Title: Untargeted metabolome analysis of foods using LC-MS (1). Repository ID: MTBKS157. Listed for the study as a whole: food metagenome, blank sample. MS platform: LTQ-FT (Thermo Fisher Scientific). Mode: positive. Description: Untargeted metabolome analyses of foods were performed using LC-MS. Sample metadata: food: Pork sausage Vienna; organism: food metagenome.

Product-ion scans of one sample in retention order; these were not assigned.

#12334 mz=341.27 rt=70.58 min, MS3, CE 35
strong (>30%): 323.2936
medium (5-30%): 220.1121 233.0690 242.9337 245.5015 247.3456 285.5320 292.6810 299.0702 326.2708

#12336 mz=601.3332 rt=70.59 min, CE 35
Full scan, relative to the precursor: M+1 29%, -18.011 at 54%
strong (>30%): 573.2832 582.3313 583.2772
medium (5-30%): 306.7794 359.3899 468.2859 532.3616 536.8698 559.7422 584.1926

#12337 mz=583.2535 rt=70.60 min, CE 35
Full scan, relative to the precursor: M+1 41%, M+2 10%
strong (>30%): 402.2664 403.2530 565.3965
medium (5-30%): 304.1192 510.3008 511.3979 539.3806 555.3593 556.4124 566.3700

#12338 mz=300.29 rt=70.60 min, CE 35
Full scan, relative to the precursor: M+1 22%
strong (>30%): 282.2903

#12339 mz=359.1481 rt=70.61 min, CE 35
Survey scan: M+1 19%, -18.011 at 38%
strong (>30%): 341.3552
medium (5-30%): 251.2658 327.2566 350.7273
weak (<5%): 205.2244 247.1793 269.1259 308.7851 309.6952 342.2251

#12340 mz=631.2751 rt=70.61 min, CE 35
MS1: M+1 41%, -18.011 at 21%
strong (>30%): 478.3582 480.4333 581.4019 599.3538 613.2156
medium (5-30%): 462.3779 612.5505
weak (<5%): 333.1302 538.3613

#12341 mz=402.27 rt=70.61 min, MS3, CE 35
strong (>30%): 358.3089 374.3004 384.2982 387.2954
medium (5-30%): 343.2758 366.2816 373.6730 375.3660 385.2880 388.2206

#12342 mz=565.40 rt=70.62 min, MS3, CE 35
strong (>30%): 341.3151 492.2957 505.4122 547.2044 548.3145 550.3414
medium (5-30%): 507.3797 522.5187 529.3313 537.4721

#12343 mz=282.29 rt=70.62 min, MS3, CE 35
strong (>30%): 252.3493 264.2982
medium (5-30%): 94.8914 121.0719 211.0595 265.3417
weak (<5%): 135.1076 247.3884 251.7490 254.3362

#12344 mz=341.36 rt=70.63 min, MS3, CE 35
strong (>30%): 251.3674 313.3373 322.8412 323.4749
medium (5-30%): 120.9287 150.8223 163.1548 245.1457 305.4958 326.2514

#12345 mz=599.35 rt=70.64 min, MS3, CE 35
strong (>30%): 476.2539 581.3259 582.3494
medium (5-30%): 418.2916 511.3376 531.3544 555.5021 563.3086 571.2852 584.4466

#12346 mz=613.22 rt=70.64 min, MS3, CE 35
strong (>30%): 488.3509 581.3113 595.4723 598.3391
medium (5-30%): 343.4803 345.3035 556.4855 570.4300 584.6351 596.4401
